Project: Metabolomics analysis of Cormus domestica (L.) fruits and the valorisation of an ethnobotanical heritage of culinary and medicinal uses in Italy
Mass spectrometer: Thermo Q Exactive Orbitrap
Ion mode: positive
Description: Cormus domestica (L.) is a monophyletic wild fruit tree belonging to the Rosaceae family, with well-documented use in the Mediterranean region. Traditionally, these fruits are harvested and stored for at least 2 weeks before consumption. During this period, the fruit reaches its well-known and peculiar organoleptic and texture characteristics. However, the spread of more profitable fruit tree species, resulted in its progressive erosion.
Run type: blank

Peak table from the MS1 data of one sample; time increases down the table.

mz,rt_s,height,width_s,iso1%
207.0016,644,3.4e5,92,-
347.2555,645,2.1e6,2,22
633.1497,645,6.1e5,2,-
176.0227,645,2.6e5,11,-
293.2473,645,8.3e5,2,-
449.3723,645,6.4e5,2,-
116.9908,645,4.2e5,6,-
427.3895,645,3.7e5,2,-
628.1947,645,3.0e5,2,-
131.0014,645,2.7e5,2,-
453.3977,645,4.0e5,5,-
333.0485,645,2.8e5,5,-
331.2842,646,5.2e5,2,-
421.2536,646,4.4e5,2,-
165.9877,646,2.9e5,14,-
162.9916,646,8.5e5,3,-
415.2365,646,5.4e5,2,-
369.2401,646,6.3e5,2,-
281.1359,646,2.7e5,30,-
141.9584,647,1.0e6,2,-
363.2507,647,5.4e5,2,-
466.5344,648,2.3e6,2,33
162.9915,648,9.4e5,4,-
451.3392,648,3.7e5,4,-
356.2791,648,2.4e6,2,-
325.2113,648,1.5e6,2,-
384.3106,648,1.4e6,2,25
265.1797,648,1.3e6,3,-
135.0803,648,1.0e6,2,-
319.1947,648,9.3e5,2,-
159.1167,648,8.5e5,2,-
343.1610,648,4.8e5,2,-
393.1984,648,4.6e5,1,-
365.2007,648,3.8e5,1,-
351.2209,648,3.8e5,1,-
377.2086,648,3.5e5,2,-
118.0774,648,3.2e5,2,-
160.1246,648,4.1e5,2,-
303.2294,648,3.2e5,2,-
175.1116,648,2.7e5,2,-
